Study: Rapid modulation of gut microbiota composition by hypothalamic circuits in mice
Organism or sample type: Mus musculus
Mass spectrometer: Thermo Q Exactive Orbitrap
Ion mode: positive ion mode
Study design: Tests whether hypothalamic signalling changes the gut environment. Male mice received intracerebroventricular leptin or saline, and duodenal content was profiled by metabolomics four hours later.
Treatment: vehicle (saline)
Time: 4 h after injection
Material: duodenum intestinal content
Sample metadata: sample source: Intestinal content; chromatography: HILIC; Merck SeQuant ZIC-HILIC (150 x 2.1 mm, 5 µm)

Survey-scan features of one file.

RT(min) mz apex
20.63 81.042 9.8e4
20.63 65.019 8.7e4
20.63 312.943 5.8e4
20.63 150.077 4.6e4
20.68 102.034 1.2e5
20.73 186.019 9.6e4
20.73 139.018 7.0e4
20.79 155.093 2.1e5
20.79 203.009 3.9e4
20.95 274.139 7.2e4
21.05 647.715 4.8e4
21.05 114.073 3.9e4
21.05 182.139 3.5e4
21.11 178.123 6.0e4
21.16 144.982 1.2e6
21.21 132.107 4.4e4
21.21 164.107 4.1e4
21.21 134.106 3.6e4
21.27 83.041 1.2e5
21.27 114.034 6.7e4
21.32 79.990 6.0e5
21.38 123.055 9.3e5
21.38 611.543 4.4e4
21.38 174.128 3.7e4
21.43 83.040 1.3e5
21.48 79.990 5.8e5
21.48 194.118 2.1e5
21.48 135.003 7.3e4
21.54 150.058 1.3e6
21.54 167.922 4.4e4
21.59 76.039 1.3e6
21.59 215.139 8.1e4
21.59 134.071 4.6e4
21.59 129.105 4.4e4
21.59 231.170 3.9e4
21.59 92.037 3.7e4
21.59 190.107 3.6e4
21.64 102.091 3.8e5
21.64 114.062 2.2e5
21.64 144.138 3.4e4
21.70 114.062 2.5e5
21.70 132.098 4.8e4
21.75 110.060 1.7e5
21.75 90.104 4.7e4
21.75 174.085 4.7e4
21.75 121.084 4.3e4
21.80 150.058 1.3e6
21.80 69.045 1.9e5
21.80 123.085 1.9e5
21.80 111.089 1.5e5
21.80 87.044 4.2e4
21.91 76.039 1.1e6
22.02 105.070 3.6e4
22.07 88.076 1.0e6
22.13 144.982 1.3e6
22.13 130.159 9.7e5
22.13 209.946 1.6e5
22.13 165.051 4.1e4
22.13 228.134 3.6e4
22.18 202.144 3.5e4
22.29 242.150 3.6e4
22.34 174.135 1.6e5
22.34 179.118 3.9e4
22.45 141.113 5.2e5
22.45 161.128 4.5e4
22.45 114.074 4.0e4
22.50 102.091 4.4e5
22.50 172.152 4.4e4
22.50 223.961 4.2e4
22.66 132.097 4.0e4
22.66 87.044 3.8e4
22.72 84.057 3.3e5
22.77 83.081 1.1e5
22.82 197.001 4.9e5
22.82 154.990 7.1e4
22.82 226.936 5.4e4
22.88 88.076 1.1e6
22.88 130.159 1.0e6
22.93 150.058 8.9e5
22.98 114.069 4.0e5
22.98 111.044 2.4e5
22.98 114.071 1.3e5
22.98 114.073 5.5e4
22.98 129.074 3.4e4
23.09 150.058 8.7e5
23.09 126.055 5.0e5
23.14 79.990 6.1e5
23.14 81.042 8.2e4
23.14 639.574 4.1e4
23.14 250.972 3.6e4
23.36 277.922 6.1e4
23.36 114.035 5.3e4
23.36 142.939 4.3e4
23.36 227.925 3.8e4
23.36 181.899 3.4e4
23.41 79.990 5.3e5
23.41 83.080 1.3e5
23.41 83.041 9.4e4
23.41 208.918 9.3e4
23.41 142.948 8.0e4
23.41 158.964 7.8e4
23.41 175.954 7.5e4
23.41 96.922 3.5e4
23.46 638.571 8.4e4
23.52 89.079 5.8e4
23.57 90.977 1.3e5
23.62 144.982 1.3e6
23.62 115.070 1.2e6
23.62 130.159 1.0e6
23.62 114.062 1.9e5
23.62 610.540 1.1e5
23.62 662.571 5.3e4
23.68 150.058 1.1e6
23.68 74.071 8.1e4
23.68 203.971 7.2e4
23.68 188.978 4.6e4
23.68 131.533 4.3e4
23.68 143.118 3.5e4
23.68 195.005 3.5e4
23.73 183.010 5.6e4
23.78 104.071 1.1e6
23.78 126.055 5.9e5
23.78 141.113 5.1e5
23.78 139.988 2.9e5
23.78 226.012 2.3e5
23.78 96.044 2.1e5
23.78 118.066 1.7e5
23.78 75.092 1.6e5
23.78 200.997 1.4e5
23.78 181.014 1.3e5
23.78 75.100 1.2e5
23.78 141.983 1.1e5
23.78 228.007 1.0e5
23.78 243.002 9.9e4
23.78 154.072 5.5e4
23.78 139.095 3.9e4
23.78 174.957 3.7e4
23.78 110.071 3.4e4
23.84 137.046 1.4e6
23.84 115.069 1.2e6
23.84 184.985 7.8e5
23.84 199.001 3.0e5
23.84 186.981 2.9e5
23.84 201.976 2.3e5
23.84 114.099 7.0e4
23.84 215.984 6.9e4
23.84 211.946 5.5e4
23.84 196.097 5.3e4
23.84 111.020 4.1e4
23.84 376.341 4.0e4
23.84 182.022 3.5e4
23.89 134.063 4.3e4
23.89 140.996 3.5e4
24.10 137.046 1.5e6
24.10 88.076 9.9e5
24.10 130.159 9.6e5
24.10 150.058 8.5e5
24.10 123.055 7.2e5
24.10 114.063 1.7e5
24.10 168.123 1.7e5
24.10 201.123 8.5e4
24.10 426.321 8.0e4
24.10 121.084 4.7e4
24.10 213.123 4.6e4
24.10 295.226 4.2e4
24.10 217.979 4.2e4
24.10 195.993 4.1e4
24.10 208.119 3.9e4
24.10 244.997 3.7e4
24.10 217.155 3.7e4
24.16 81.025 4.2e4
24.32 79.990 5.3e5
24.32 83.058 3.4e5
24.32 278.694 4.0e4
24.48 104.071 1.6e6
24.48 150.058 1.5e6
24.48 139.119 1.4e6
24.48 144.982 1.2e6
24.48 130.159 9.6e5
24.48 86.096 5.8e5
24.48 124.100 5.7e5
24.48 94.062 4.5e5
24.48 180.087 2.5e5
24.48 91.052 1.2e5
24.48 87.044 7.5e4
24.54 114.073 4.2e4
24.65 115.070 1.2e6
24.65 114.062 1.9e5
24.65 114.063 1.6e5
24.65 83.081 1.3e5
24.65 114.099 7.0e4
24.65 142.939 3.5e4
24.75 96.057 3.8e4
24.91 118.066 1.1e5
24.91 190.979 3.5e4
24.97 225.207 9.8e4
25.02 130.159 9.1e5
25.02 79.990 5.2e5
25.07 144.982 1.4e6
25.07 137.046 1.2e6
25.07 150.058 7.0e5
25.07 141.113 4.2e5
25.13 83.058 3.1e5
25.18 102.091 4.6e5
25.23 150.058 5.9e5
25.23 201.991 8.8e4
25.23 218.981 4.3e4
25.23 85.076 3.9e4
25.29 83.040 1.5e5
25.29 81.042 1.2e5
25.29 114.034 5.8e4
25.29 81.025 5.0e4
25.29 257.934 3.8e4
25.45 79.990 4.6e5
25.61 144.982 1.5e6
25.61 208.119 3.7e4
25.71 137.046 1.3e6
25.71 150.058 7.2e5
25.71 83.058 3.5e5
25.71 114.099 5.5e4
25.71 425.337 5.0e4
25.77 114.074 3.7e4
25.77 190.107 3.6e4
25.77 90.094 3.6e4
25.82 102.091 5.5e5
25.82 180.990 8.9e4
25.87 141.958 7.8e4
25.87 96.057 5.1e4
25.93 74.096 1.6e6
25.93 115.070 8.4e5
25.98 182.985 1.2e6
25.98 277.922 8.9e4
26.03 122.060 1.0e5
26.03 114.034 5.1e4
26.20 123.055 1.8e6
26.20 76.039 1.2e6
26.20 61.040 9.3e5
26.20 124.100 3.9e5
26.20 134.106 4.1e4
26.20 77.091 3.5e4
26.25 150.058 7.2e5
26.25 72.081 5.6e5
26.25 102.091 5.5e5
26.25 132.097 5.2e4
26.25 223.884 4.1e4
26.25 406.295 3.6e4
26.30 107.967 1.6e6
26.30 94.053 4.6e5
26.30 192.944 3.3e5
26.30 199.975 2.4e5
26.30 165.925 2.0e5
26.30 250.903 7.3e4
26.30 167.922 6.6e4
26.46 114.100 3.6e4
26.52 199.917 4.7e4
26.57 190.107 3.8e4
26.62 61.040 3.3e5
26.62 231.170 4.0e4
26.62 250.972 3.7e4
26.68 137.046 1.3e6
26.68 104.071 1.1e6
26.68 76.039 8.4e5
26.68 146.081 4.8e5
26.68 62.060 4.5e5
26.68 240.943 6.1e4
26.68 266.877 4.3e4
26.78 82.048 7.6e5
26.89 84.057 4.9e5
26.89 241.002 1.3e5
26.94 116.071 1.9e6
26.94 74.096 1.3e6
26.94 106.046 1.2e5
26.94 181.899 6.8e4
26.94 293.896 6.1e4
27.00 83.040 1.9e5
27.10 81.025 5.7e4
27.16 144.982 1.6e6
27.16 84.057 5.7e5
27.16 79.990 4.8e5
27.16 224.012 1.4e5
27.16 95.057 5.9e4
27.16 125.939 4.0e4
27.21 130.159 7.4e5
27.21 104.071 5.5e5
27.21 146.081 3.9e5
27.21 283.103 4.3e4
27.26 108.068 5.9e5
27.26 72.081 4.8e5
27.26 208.918 1.7e5
27.26 269.107 8.4e4
27.26 82.053 8.2e4
27.26 100.050 5.0e4
27.32 83.067 5.9e4
27.37 85.076 6.9e4
27.53 144.982 1.8e6
27.53 74.096 1.1e6
27.53 148.993 6.6e5
27.53 108.068 6.2e5
27.53 96.064 4.8e5
27.53 60.081 3.6e5
27.53 96.057 7.5e4
27.53 247.847 6.0e4
27.53 191.962 5.1e4
27.53 211.952 4.6e4
27.53 409.314 4.0e4
27.59 137.046 9.5e5
27.59 174.953 7.7e4
27.59 81.064 6.5e4
27.59 80.033 3.6e4
27.59 191.885 3.5e4
27.75 232.912 1.1e5
27.75 154.061 5.8e4
27.80 74.060 9.3e5
27.80 104.071 7.0e5
27.80 62.060 3.3e5
27.80 189.888 5.4e4
27.80 310.310 3.8e4
27.85 79.990 5.0e5
27.85 132.077 4.3e5
27.85 101.079 1.5e5
27.91 74.096 9.7e5
27.91 115.070 6.3e5
27.91 60.045 5.2e5
27.91 67.042 4.3e5
27.91 172.956 2.5e5
27.91 110.020 2.4e5
27.91 96.057 7.1e4
27.91 114.073 3.8e4
27.96 116.071 1.8e6
27.96 102.091 8.8e5
27.96 146.980 7.8e5
27.96 108.068 6.2e5
27.96 114.070 1.0e5
27.96 82.053 8.3e4
27.96 138.995 7.8e4
27.96 249.844 5.3e4
27.96 172.097 3.5e4
28.01 230.915 1.8e5
28.01 114.063 1.0e5
28.07 141.048 4.5e4
28.12 84.081 1.8e6
28.17 83.080 2.9e5
28.17 83.040 2.0e5
28.17 85.076 5.0e4
28.23 84.057 7.8e5
28.44 105.042 1.4e6
28.44 60.081 3.3e5
28.44 82.053 7.1e4
28.44 68.045 3.6e4
28.44 83.074 3.5e4
28.49 104.071 6.4e5
28.49 83.081 3.0e5
28.60 130.086 1.8e6
28.60 116.071 1.7e6
28.60 74.096 9.0e5
28.60 60.045 7.4e5
28.60 108.068 6.9e5
28.60 74.060 6.6e5
28.60 76.039 5.4e5
28.60 94.053 5.3e5
28.60 150.058 4.2e5
28.60 213.983 3.0e5
28.60 184.933 2.2e5
28.60 84.044 1.2e5
28.60 227.956 1.0e5
28.60 156.102 3.8e4
28.60 331.284 3.5e4
28.65 102.091 1.1e6
28.65 61.040 5.5e5
28.65 215.979 9.6e4
28.65 81.025 5.7e4
28.71 72.081 7.3e5
28.71 127.050 6.2e4
28.76 83.063 7.2e5
28.76 81.065 4.9e4
28.92 137.046 7.9e5
28.92 88.076 5.2e5
28.92 114.063 9.2e4
28.92 220.977 6.0e4
28.92 205.862 4.2e4
28.97 83.051 8.3e4
28.97 85.061 5.5e4
28.97 167.056 3.5e4
29.03 83.039 1.8e5
29.08 116.071 1.7e6
29.08 74.096 8.9e5
29.08 60.045 8.0e5
29.08 76.039 5.0e5
29.08 186.930 1.4e5
29.13 104.071 5.8e5
29.19 84.057 1.0e6
29.19 369.351 8.5e4
29.19 95.057 5.2e4
29.19 786.599 4.5e4
29.19 83.072 3.9e4
29.24 105.042 1.3e6
29.24 74.096 8.9e5
29.24 72.081 8.0e5
29.24 61.040 6.3e5
29.24 79.990 3.7e5
